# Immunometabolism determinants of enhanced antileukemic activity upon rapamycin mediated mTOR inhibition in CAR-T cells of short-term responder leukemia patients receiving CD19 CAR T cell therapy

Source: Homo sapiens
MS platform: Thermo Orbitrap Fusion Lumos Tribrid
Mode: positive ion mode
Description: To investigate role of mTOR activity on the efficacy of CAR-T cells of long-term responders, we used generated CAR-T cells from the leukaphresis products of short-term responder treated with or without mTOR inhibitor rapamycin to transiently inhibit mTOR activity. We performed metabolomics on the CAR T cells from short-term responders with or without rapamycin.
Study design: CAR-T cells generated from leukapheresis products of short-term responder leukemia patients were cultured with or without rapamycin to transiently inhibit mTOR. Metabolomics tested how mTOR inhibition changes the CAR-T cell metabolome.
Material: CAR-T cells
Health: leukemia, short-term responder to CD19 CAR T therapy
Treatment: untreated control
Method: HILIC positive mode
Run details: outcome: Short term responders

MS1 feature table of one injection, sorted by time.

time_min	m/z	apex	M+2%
3.47	87.0441	1.2e5	-
3.48	114.0549	1.7e5	-
3.49	81.0447	7.4e5	-
3.49	144.9886	3.4e5	-
3.49	137.0709	1.8e5	-
3.49	744.5896	1.5e5	-
3.50	103.9553	1.4e6	-
3.50	123.9643	6.7e5	-
3.50	112.0505	5.6e5	-
3.50	146.9871	1.9e5	-
3.51	156.1131	5.7e5	-
3.51	429.0889	1.3e5	-
3.51	218.0925	9.0e5	-
3.51	111.0804	2.5e5	-
3.51	123.1168	2.0e5	-
3.51	396.9790	1.3e5	-
3.51	198.1852	1.1e5	-
3.52	100.0757	7.6e5	-
3.52	160.0604	1.8e5	-
3.52	193.1224	1.2e5	-
3.52	168.1132	1.1e5	-
3.53	788.6141	8.2e5	-
3.53	97.0760	6.9e5	-
3.53	230.1751	1.6e5	-
3.53	354.3367	1.5e5	-
3.53	98.0601	1.2e5	-
3.54	97.0284	1.3e5	-
3.55	786.5998	1.3e6	-
3.56	254.0242	1.8e5	-
3.56	676.5468	1.3e5	-
3.56	718.5380	1.2e5	-
3.57	784.5837	3.3e5	-
3.57	653.5501	1.6e5	-
3.57	651.5349	1.3e5	-
3.57	380.2278	1.1e5	-
3.58	178.0711	6.4e5	-
3.59	139.1230	8.3e5	-
3.59	282.2793	1.9e5	-
3.59	161.0445	1.7e5	-
3.59	189.1135	1.2e5	-
3.61	284.3312	1.2e5	-
3.62	300.2899	1.6e5	-
3.63	121.9661	1.1e6	-
3.63	664.4571	5.9e5	-
3.63	774.5993	1.8e5	-
3.63	173.0710	1.6e5	-
3.64	141.0659	3.9e5	-
3.65	102.1310	7.8e5	-
3.65	758.5689	4.3e5	-
3.65	814.6871	3.5e5	-
3.65	179.1180	2.5e5	-
3.65	143.0340	2.0e5	-
3.65	102.1342	1.7e5	-
3.65	211.0826	1.7e5	-
3.65	103.1339	1.5e5	-
3.65	811.6682	1.4e5	-
3.65	293.2225	1.4e5	-
3.67	81.0447	7.4e5	-
3.67	746.6056	5.4e5	-
3.67	230.2480	2.6e5	-
3.67	707.5970	1.1e5	-
3.68	109.0760	2.3e5	-
3.69	762.5933	3.0e5	-
3.69	184.1081	1.3e5	-
3.70	100.1121	1.3e5	-
3.71	815.6956	1.9e5	-
3.71	217.0568	1.6e5	-
3.71	144.9927	1.3e5	-
3.71	98.9842	1.3e5	-
3.71	785.6517	1.2e5	-
3.72	121.9661	1.1e6	-
3.72	127.0865	7.8e5	-
3.72	144.9749	2.4e5	-
3.72	629.1954	1.3e5	-
3.74	703.2133	1.3e5	-
3.74	165.1023	1.2e5	-
3.74	292.1909	1.1e5	-
3.75	169.0971	2.1e5	-
3.75	174.0510	1.7e5	-
3.75	302.3056	1.1e5	-
3.76	718.5740	1.9e5	-
3.76	227.0094	1.4e5	-
3.77	100.0757	7.2e5	-
3.77	376.2331	1.3e5	-
3.77	432.2807	1.2e5	-
3.77	408.2230	1.2e5	-
3.78	733.5568	2.8e5	-
3.78	254.0243	1.8e5	-
3.78	74.0982	1.3e5	-
3.78	150.0913	1.1e5	-
3.79	466.1754	1.8e5	-
3.83	81.0447	7.6e5	-
3.83	228.2324	3.4e5	-
3.84	449.1490	1.9e5	-
3.86	732.5534	5.9e5	-
3.86	113.0709	5.2e5	-
3.87	137.0458	3.2e5	-
3.87	629.5497	2.2e5	-
3.87	139.9878	1.3e5	-
3.88	720.5892	1.4e5	-
